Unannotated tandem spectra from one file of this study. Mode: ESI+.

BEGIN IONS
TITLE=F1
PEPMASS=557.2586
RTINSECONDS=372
557.2580 100
END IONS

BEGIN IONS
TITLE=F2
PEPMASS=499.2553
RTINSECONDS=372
499.2554 100
END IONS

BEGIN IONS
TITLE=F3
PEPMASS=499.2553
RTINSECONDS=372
119.0856 30
147.1163 100
215.1811 34
233.1909 57
251.2002 60
499.2579 57
END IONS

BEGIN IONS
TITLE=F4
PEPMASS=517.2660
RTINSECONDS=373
517.2660 100
END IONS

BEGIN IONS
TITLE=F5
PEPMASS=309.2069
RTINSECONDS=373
309.2072 100
END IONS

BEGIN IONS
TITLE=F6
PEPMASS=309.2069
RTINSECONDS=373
291.1990 100
END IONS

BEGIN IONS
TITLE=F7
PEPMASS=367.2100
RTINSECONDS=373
54.0094 100
68.0123 14
227.1755 5
291.1965 13
309.2072 30
310.2103 6
327.2172 6
345.2282 5
348.6982 5
362.2544 10
367.2102 16
END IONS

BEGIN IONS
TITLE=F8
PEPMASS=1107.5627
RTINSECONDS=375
1107.5625 100
END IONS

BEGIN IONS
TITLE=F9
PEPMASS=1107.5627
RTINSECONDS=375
147.0656 8
279.1093 9
309.1207 17
405.3172 8
421.3132 9
423.3280 12
439.3242 10
441.1638 8
451.3231 24
469.3350 42
487.3457 100
505.3556 29
637.3987 19
651.4155 43
667.4095 13
783.4599 19
799.4538 10
813.4672 21
829.4655 6
945.5128 22
975.5240 16
1107.5691 52
END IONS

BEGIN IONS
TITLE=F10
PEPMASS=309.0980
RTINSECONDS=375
309.0983 100
END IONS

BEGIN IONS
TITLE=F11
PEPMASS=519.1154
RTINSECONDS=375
519.1161 100
END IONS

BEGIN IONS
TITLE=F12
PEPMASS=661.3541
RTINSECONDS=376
661.3582 100
END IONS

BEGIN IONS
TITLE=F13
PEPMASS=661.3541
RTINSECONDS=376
461.2697 11
479.2842 48
497.2924 100
515.3062 9
661.3523 9
END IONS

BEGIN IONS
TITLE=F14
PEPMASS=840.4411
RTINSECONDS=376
840.4405 100
END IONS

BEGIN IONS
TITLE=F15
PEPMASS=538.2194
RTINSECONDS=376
538.2189 100
END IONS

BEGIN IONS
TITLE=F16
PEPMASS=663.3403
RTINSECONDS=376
660.3448 8
663.3392 100
END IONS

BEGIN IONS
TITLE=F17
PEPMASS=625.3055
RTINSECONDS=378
625.3042 100
END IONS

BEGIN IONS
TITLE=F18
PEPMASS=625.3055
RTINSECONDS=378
625.3063 100
END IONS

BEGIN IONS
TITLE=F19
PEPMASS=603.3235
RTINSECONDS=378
603.3228 100
END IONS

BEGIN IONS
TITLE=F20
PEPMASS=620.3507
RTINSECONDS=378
620.3506 100
END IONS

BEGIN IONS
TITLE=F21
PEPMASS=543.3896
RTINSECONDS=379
543.3897 100
END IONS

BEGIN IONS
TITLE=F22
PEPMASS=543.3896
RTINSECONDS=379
543.3930 100
END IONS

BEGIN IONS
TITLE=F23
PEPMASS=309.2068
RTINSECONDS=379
291.1974 100
END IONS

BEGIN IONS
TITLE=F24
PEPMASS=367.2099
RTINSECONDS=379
367.2105 100
END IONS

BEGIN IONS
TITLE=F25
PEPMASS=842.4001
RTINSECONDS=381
842.4019 100
END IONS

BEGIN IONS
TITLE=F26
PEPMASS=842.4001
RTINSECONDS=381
111.0807 1
341.2128 1
369.2064 3
387.2176 5
463.2856 2
481.2965 10
499.3075 30
584.3062 2
602.3160 8
620.3273 6
661.3610 15
680.3496 23
782.3790 2
842.4042 100
END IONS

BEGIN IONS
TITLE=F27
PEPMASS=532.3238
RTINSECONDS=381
532.3276 100
END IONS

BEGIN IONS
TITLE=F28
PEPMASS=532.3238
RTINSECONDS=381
88.0755 5
112.0752 4
175.1120 2
314.2126 4
332.2225 5
350.2341 3
385.2027 3
478.2967 9
479.2813 4
496.3075 18
497.2913 20
514.3181 19
532.3292 100
END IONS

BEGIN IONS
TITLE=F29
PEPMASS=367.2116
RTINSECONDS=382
54.0096 100
68.0125 14
227.1772 4
291.1981 8
309.2090 18
362.2572 11
367.2126 14
END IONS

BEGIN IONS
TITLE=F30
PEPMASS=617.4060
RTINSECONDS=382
617.4069 100
END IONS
